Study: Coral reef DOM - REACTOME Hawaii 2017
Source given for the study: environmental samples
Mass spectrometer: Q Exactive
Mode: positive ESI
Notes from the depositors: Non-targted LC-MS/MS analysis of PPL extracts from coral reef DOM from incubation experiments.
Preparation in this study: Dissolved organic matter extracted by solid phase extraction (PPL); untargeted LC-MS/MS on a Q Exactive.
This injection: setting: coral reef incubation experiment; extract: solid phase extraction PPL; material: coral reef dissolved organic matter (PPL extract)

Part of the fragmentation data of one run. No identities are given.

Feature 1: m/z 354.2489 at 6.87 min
#ProductMz	norm. int.
87.044	26.0
115.075	2.6
117.091	18.5
145.086	100.0
163.097	2.6
175.133	6.5
203.128	4.1
337.222	6.6

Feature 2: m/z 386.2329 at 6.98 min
#ProductMz	norm. int.
84.081	1.8
100.076	1.0
102.091	13.0
131.049	1.1
145.065	1.0
147.080	0.5
163.075	0.7
173.096	3.2
191.107	0.8
236.165	10.8
386.233	100.0

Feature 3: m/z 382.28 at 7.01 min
#ProductMz	norm. int.
75.044	28.5
81.070	2.3
83.049	2.4
87.044	4.2
91.039	2.6
97.065	17.9
99.080	10.5
101.096	6.0
102.092	3.2
113.060	13.2
115.075	83.7
117.091	100.0
131.070	6.5
133.086	39.6
135.101	2.3
157.122	4.7
173.117	27.1
175.133	23.3
191.128	17.8
193.143	2.8
231.158	3.2
233.175	3.7
249.169	14.6
307.211	10.0
365.161	3.1
365.254	87.7

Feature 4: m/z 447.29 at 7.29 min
#ProductMz	norm. int.
89.006	4.7
97.065	2.3
99.080	2.3
104.983	48.0
105.987	7.8
115.075	14.6
116.079	5.9
117.091	36.2
118.094	16.1
122.993	2.4
145.014	2.6
161.009	5.7
162.012	2.8
163.025	3.0
173.117	2.8
174.121	2.3
175.133	9.4
176.136	7.7
179.019	5.6
180.023	3.1
237.061	4.3
238.065	5.0
251.185	2.9
252.188	4.9
296.106	2.5
412.190	54.2
430.201	7.9
447.293	100.0

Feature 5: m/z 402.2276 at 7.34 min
#ProductMz	norm. int.
84.081	13.0
91.054	0.8
102.091	26.0
119.086	0.9
147.080	2.8
173.096	13.0
207.102	28.0
279.137	1.2
339.159	0.9
384.216	0.8
402.228	100.0

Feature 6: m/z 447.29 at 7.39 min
#ProductMz	norm. int.
89.006	7.8
97.065	4.5
99.080	4.1
104.983	74.1
105.987	11.2
115.075	28.9
116.079	12.6
117.091	76.6
118.094	33.2
122.993	4.2
145.014	3.9
161.009	9.7
162.012	4.8
163.025	5.2
173.117	6.7
174.121	5.9
175.133	19.5
176.136	15.7
179.019	11.2
180.022	6.0
234.178	3.1
237.061	6.6
238.064	7.3
251.185	4.5
252.188	8.0
412.190	91.5
430.201	14.5
447.293	100.0

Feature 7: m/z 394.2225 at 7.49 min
#ProductMz	norm. int.
91.054	4.4
119.049	71.7
131.049	7.9
149.060	16.8
161.096	100.0
173.096	6.0
191.107	24.2
209.117	33.2

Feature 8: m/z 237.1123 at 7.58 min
#ProductMz	norm. int.
95.049	2.8
103.039	30.6
107.049	20.6
135.080	100.0
149.096	2.4
237.112	55.1

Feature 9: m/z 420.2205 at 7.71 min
#ProductMz	norm. int.
84.081	10.4
102.091	21.5
107.049	1.5
133.065	0.6
135.080	19.6
173.096	8.5
225.095	3.3
402.211	0.9
420.221	100.0

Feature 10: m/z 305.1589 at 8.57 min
#ProductMz	norm. int.
111.008	4.2
129.018	100.0
139.003	11.4
147.029	2.8
157.013	13.4
185.081	40.7
203.091	2.0

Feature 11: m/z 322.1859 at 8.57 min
#ProductMz	norm. int.
111.008	3.4
129.018	100.0
139.003	8.5
147.029	3.6
157.013	12.6
185.081	71.7
203.091	10.1
213.076	2.0
231.086	2.1
259.154	6.8

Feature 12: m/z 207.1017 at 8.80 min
#ProductMz	norm. int.
91.054	10.7
105.070	0.7
107.049	0.9
115.054	2.4
117.070	2.4
119.086	13.2
121.065	0.6
129.070	0.6
132.057	0.6
134.073	0.8
135.080	2.5
145.076	1.4
147.081	26.1
149.096	0.6
179.070	7.1
207.102	100.0

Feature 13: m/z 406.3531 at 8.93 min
#ProductMz	norm. int.
88.076	10.0
102.091	10.2
256.263	87.5
388.342	13.4
406.353	100.0

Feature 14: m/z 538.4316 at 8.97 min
#ProductMz	norm. int.
83.049	1.2
84.081	1.8
86.097	1.8
88.076	4.5
89.060	2.0
102.091	4.2
114.091	2.4
132.102	1.7
146.118	1.8
176.128	1.3
190.144	1.3
212.237	2.4
238.253	2.2
240.269	2.2
256.263	38.8
300.289	19.0
344.316	28.5
432.369	13.6
476.395	4.5
520.421	9.0
538.432	100.0

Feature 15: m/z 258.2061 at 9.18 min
#ProductMz	norm. int.
81.070	9.5
83.086	7.1
93.070	3.1
95.086	7.4
97.065	3.0
97.101	5.3
107.086	7.3
109.101	2.3
111.081	2.2
121.101	5.9
124.112	2.3
135.117	2.1
163.148	21.1
173.133	7.6
180.175	22.9
181.159	10.1
191.144	2.1
198.185	3.8
208.170	4.6
226.180	100.0

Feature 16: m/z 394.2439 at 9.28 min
#ProductMz	norm. int.
111.008	2.2
129.018	100.0
139.003	3.0
147.029	2.4
157.013	7.0
185.081	90.3
203.091	15.4
259.154	16.1
305.159	2.6

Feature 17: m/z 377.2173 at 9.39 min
#ProductMz	norm. int.
111.008	3.0
129.018	100.0
139.003	6.9
157.013	13.8
183.065	3.1
185.081	52.0
213.076	2.4
259.154	3.1
341.196	4.1

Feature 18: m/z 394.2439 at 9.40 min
#ProductMz	norm. int.
111.008	2.7
129.018	100.0
139.003	6.1
157.013	13.2
183.065	4.1
185.081	78.3
203.091	3.4
213.076	3.4
257.138	3.8
259.154	14.2
341.196	11.1
359.207	8.4

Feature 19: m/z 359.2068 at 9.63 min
#ProductMz	norm. int.
111.008	3.7
129.018	2.5
139.003	49.7
157.013	100.0
175.024	3.2
211.060	3.6
213.076	9.3
229.071	2.1
285.133	9.1
341.196	35.5

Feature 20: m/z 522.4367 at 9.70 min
#ProductMz	norm. int.
83.049	0.9
84.081	1.3
86.096	1.5
88.076	3.4
89.060	1.6
102.091	3.3
104.983	0.6
114.092	1.4
115.075	0.7
132.102	2.3
146.118	2.5
176.128	0.8
179.071	0.8
240.268	1.9
266.285	1.5
268.300	1.1
284.295	30.2
328.321	28.0
372.348	12.5
416.374	7.7
460.400	7.0
504.426	7.2
522.437	100.0

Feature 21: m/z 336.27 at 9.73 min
#ProductMz	norm. int.
101.023	4.2
111.007	2.6
119.034	2.7
129.018	100.0
139.002	4.2
143.034	34.8
157.013	4.5
171.028	2.6
185.080	70.0
217.107	12.8
259.153	4.2
336.268	6.9

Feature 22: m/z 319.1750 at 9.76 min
#ProductMz	norm. int.
101.023	7.2
111.008	3.4
119.034	2.6
129.018	100.0
139.003	5.7
143.034	30.3
157.013	3.7
171.029	2.6
185.081	50.3
217.107	2.9

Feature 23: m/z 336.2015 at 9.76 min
#ProductMz	norm. int.
101.023	4.4
111.008	2.8
119.034	2.1
129.018	100.0
139.003	3.8
143.034	37.1
157.013	3.8
171.029	3.5
185.081	88.6
217.107	19.4
259.154	5.9

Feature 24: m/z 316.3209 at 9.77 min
#ProductMz	norm. int.
85.101	2.4
88.076	14.2
106.086	27.3
298.310	1.3
316.324	100.0

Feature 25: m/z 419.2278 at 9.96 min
#ProductMz	norm. int.
115.075	100.0
129.018	42.1
139.003	10.6
157.013	23.2
185.081	18.3
213.076	2.3
217.035	3.7

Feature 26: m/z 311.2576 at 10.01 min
#ProductMz	norm. int.
79.054	7.2
81.070	25.4
83.049	5.6
83.086	24.1
85.065	2.0
85.101	2.7
93.070	11.4
95.086	21.2
97.065	4.7
97.101	17.6
99.080	1.4
101.060	1.4
107.086	10.1
109.101	9.3
111.081	4.5
111.117	5.4
121.101	19.1
123.117	6.8
125.096	2.5
135.117	15.7
137.132	4.4
139.112	2.8
149.133	7.3
153.127	1.9
163.148	3.1
219.211	3.1
237.221	3.8
311.257	100.0

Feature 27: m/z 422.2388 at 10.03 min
#ProductMz	norm. int.
101.060	100.0
129.018	15.7
185.081	12.0
259.159	2.0

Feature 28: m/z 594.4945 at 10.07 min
#ProductMz	norm. int.
83.049	1.0
84.081	1.7
86.097	2.9
88.076	1.7
89.060	2.2
102.091	1.3
114.091	2.8
127.075	0.5
132.102	1.8
133.086	0.6
146.118	2.4
176.129	1.0
190.144	0.9
220.154	0.9
234.170	0.8
268.300	2.1
294.315	2.5
296.331	2.2
312.326	13.9
356.353	22.7
400.379	15.8
444.405	19.1
447.346	0.6
488.431	7.5
532.458	4.9
576.485	3.0
594.495	100.0

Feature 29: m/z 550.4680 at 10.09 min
#ProductMz	norm. int.
84.081	1.3
86.097	1.5
88.076	2.5
89.060	1.4
102.091	2.5
114.091	1.0
115.075	1.1
117.091	0.9
132.102	2.0
135.081	0.8
146.118	2.3
176.129	0.8
190.144	0.7
207.101	1.8
229.081	1.0
268.300	1.7
294.316	2.0
296.332	1.0
312.326	24.1
356.353	24.3
400.379	15.0
444.405	10.1
488.431	6.2
532.457	5.4
550.468	100.0

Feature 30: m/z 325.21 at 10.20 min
#ProductMz	norm. int.
81.070	3.6
82.989	10.1
93.070	3.2
95.086	4.4
109.101	3.8
121.101	4.5
131.107	100.0
135.080	2.4
135.117	2.9
149.132	2.7
213.089	40.6
215.180	3.7
233.190	4.4

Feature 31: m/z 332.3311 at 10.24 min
#ProductMz	norm. int.
91.054	39.3
240.269	24.0
332.331	100.0

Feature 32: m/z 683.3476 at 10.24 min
#ProductMz	norm. int.
83.049	1.7
97.026	0.8
104.983	0.8
117.091	0.7
127.076	1.1
153.089	0.8
169.084	3.0
227.126	29.6
229.105	0.7
285.167	1.7
315.177	1.1
331.173	1.9
349.111	0.9
359.203	0.7
373.220	5.4
389.215	19.0
431.260	3.4
447.257	12.6
479.228	3.4
512.209	3.5
571.222	1.9
683.347	100.0

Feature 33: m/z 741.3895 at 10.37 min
#ProductMz	norm. int.
83.049	1.6
97.026	1.7
127.076	0.9
153.089	2.5
169.084	1.0
211.131	0.8
227.126	8.8
257.137	1.1
285.167	7.1
287.146	5.4
299.062	1.1
301.162	1.0
331.174	1.0
343.212	1.5
345.190	1.3
359.202	2.2
373.221	1.2
389.215	2.6
417.247	2.5
431.262	3.6
447.257	26.0
449.273	1.0
489.305	4.3
505.298	16.0
537.271	3.4
570.253	3.5
629.261	1.6
741.390	100.0

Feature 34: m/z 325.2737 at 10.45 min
#ProductMz	norm. int.
79.054	6.0
81.070	22.1
83.086	19.8
85.101	2.6
93.070	9.9
95.086	26.0
97.065	4.2
97.101	14.2
107.086	9.0
109.101	12.6
111.081	3.5
111.117	5.4
121.101	17.3
123.117	4.5
125.096	3.4
135.117	15.2
137.133	3.1
139.112	2.5
149.133	6.4
151.148	2.2
153.127	2.1
163.148	3.2
233.226	2.6
251.237	3.4
275.200	2.0
293.211	2.1
307.226	2.1
325.273	100.0

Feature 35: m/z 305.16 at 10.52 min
#ProductMz	norm. int.
111.008	3.4
129.018	100.0
139.003	15.6
147.029	4.6
157.013	31.9
185.081	34.7

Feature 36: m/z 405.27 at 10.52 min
#ProductMz	norm. int.
111.008	2.3
129.018	100.0
130.022	30.2
139.003	2.7
157.013	7.5
158.017	3.5
185.081	65.6
186.084	53.4
259.154	9.0
260.157	14.8
289.102	6.2

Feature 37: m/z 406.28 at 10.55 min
#ProductMz	norm. int.
129.018	100.0
139.003	3.5
157.013	7.9
185.081	96.7
259.154	29.4

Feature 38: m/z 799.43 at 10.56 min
#ProductMz	norm. int.
83.049	1.9
104.982	0.6
127.075	0.6
155.068	2.3
167.104	0.7
169.084	0.7
211.131	0.9
227.126	6.6
285.167	13.7
287.146	1.9
299.184	3.2
315.179	1.6
329.195	0.6
331.173	0.7
343.210	7.3
345.189	2.2
359.205	1.5
389.216	1.9
417.249	0.6
447.257	2.0
489.303	3.2
505.299	17.8
507.314	0.9
547.346	2.8
563.340	13.8
595.314	3.3
628.293	1.9
799.431	100.0

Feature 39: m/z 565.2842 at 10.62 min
#ProductMz	norm. int.
81.070	0.6
83.049	2.3
87.044	0.6
91.057	0.7
93.070	0.7
95.085	0.8
97.026	6.0
109.101	0.7
119.085	0.6
123.117	0.7
127.075	1.0
139.073	1.2
140.080	0.7
155.068	3.6
167.055	2.0
197.115	1.2
213.108	2.4
255.157	7.4
271.124	0.8
271.151	20.0
313.197	4.7
329.193	11.1
361.162	2.3
394.146	5.9
447.345	0.7
453.156	2.7
460.949	1.1
565.279	100.0

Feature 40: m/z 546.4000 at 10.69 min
#ProductMz	norm. int.
85.101	19.5
87.044	9.5
89.060	100.0
93.070	3.0
95.086	2.1
104.107	2.4
121.065	40.7
133.086	70.5
135.081	11.2
147.080	9.9
149.096	12.9
163.112	9.4
165.091	25.3
173.096	3.2
177.113	18.6
207.102	24.4
209.118	12.4
247.206	15.5
291.232	37.8
315.181	5.2
335.257	9.0
359.208	2.5
403.233	20.9
447.349	10.2
448.350	2.0
529.376	19.3

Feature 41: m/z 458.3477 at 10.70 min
#ProductMz	norm. int.
85.101	24.5
87.044	3.5
89.060	82.3
91.054	2.4
93.070	8.8
95.049	2.2
98.984	2.3
119.049	2.8
121.065	74.8
133.086	68.1
135.081	5.0
147.080	12.0
149.096	5.9
163.112	4.3
165.091	53.4
177.112	9.4
209.117	22.2
227.128	6.3
247.206	16.6
271.153	4.9
291.232	24.7
315.180	100.0
335.255	3.0
441.322	25.8
447.348	7.8
448.350	2.7

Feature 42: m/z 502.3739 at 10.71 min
#ProductMz	norm. int.
83.050	5.1
85.101	17.9
87.044	10.3
89.060	100.0
91.054	2.5
93.070	8.1
107.049	2.3
107.070	2.0
121.065	64.0
133.086	66.8
135.081	12.1
147.081	16.4
149.096	12.5
163.113	10.5
165.091	50.4
177.112	21.0
193.123	2.1
209.117	15.7
236.150	7.6
247.205	21.3
271.154	3.0
291.232	45.7
335.258	5.0
359.207	48.3
447.346	8.2
448.348	2.7
485.348	30.6

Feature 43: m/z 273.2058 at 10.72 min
#ProductMz	norm. int.
83.049	13.4
97.065	10.0
101.060	12.3
111.044	100.0
115.075	71.1
129.055	37.9
143.070	82.2
147.065	6.3
161.081	88.1

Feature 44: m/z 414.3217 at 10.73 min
#ProductMz	norm. int.
85.101	18.4
89.060	51.9
93.070	10.1
109.101	2.6
121.065	77.6
133.086	28.0
147.081	6.8
149.096	3.0
165.091	45.8
177.112	7.6
183.103	2.3
209.118	11.0
247.206	2.4
271.154	100.0
291.232	6.5
397.293	10.4

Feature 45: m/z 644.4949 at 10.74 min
#ProductMz	norm. int.
87.044	7.0
89.060	100.0
133.086	77.5
177.112	23.9
221.139	4.1
283.174	2.0
447.348	5.1
459.281	14.8
644.493	2.1

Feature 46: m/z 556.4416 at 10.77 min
#ProductMz	norm. int.
85.101	7.0
87.044	5.6
89.060	100.0
133.086	76.3
177.112	27.2
221.138	3.8
283.175	5.5
371.228	32.0
447.348	5.2

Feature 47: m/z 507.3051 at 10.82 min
#ProductMz	norm. int.
81.069	2.2
89.059	1.7
91.057	2.9
95.085	2.6
109.100	1.9
120.965	2.5
167.055	2.3
171.099	3.3
176.993	3.3
185.115	30.7
195.003	51.8
233.054	3.0
251.066	3.1
265.081	80.0
268.264	2.1
269.267	3.6
313.273	15.6
377.207	9.3
395.181	22.4
418.996	9.5
489.059	1.8
507.313	100.0

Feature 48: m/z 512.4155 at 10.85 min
#ProductMz	norm. int.
85.101	17.9
87.044	3.1
89.060	100.0
97.101	3.6
99.117	2.6
111.117	3.5
117.091	5.4
133.086	56.1
169.195	2.2
177.112	16.6
213.222	2.0
221.139	3.2
257.247	8.1
283.175	2.8
301.273	5.4
327.201	8.4
447.347	5.2
495.389	13.8

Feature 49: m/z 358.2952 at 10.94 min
#ProductMz	norm. int.
81.070	6.0
83.086	5.1
90.055	100.0
97.101	4.8
109.101	5.3
121.101	5.9
135.117	2.4
233.227	2.3
280.265	2.6
295.262	2.1
340.286	17.2

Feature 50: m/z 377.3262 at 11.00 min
#ProductMz	norm. int.
85.101	21.2
89.060	100.0
107.070	10.8
129.018	13.5
133.086	48.7
140.049	2.7
151.097	5.1
156.140	3.1
177.113	11.4
185.081	4.9
195.123	56.5
297.240	12.6
364.852	2.4

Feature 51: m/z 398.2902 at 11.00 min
#ProductMz	norm. int.
85.101	13.0
105.070	2.2
117.055	100.0
121.065	7.8
133.065	6.3
135.081	2.8
149.096	11.6
165.091	4.7
177.091	12.6
255.123	39.3
398.292	2.8
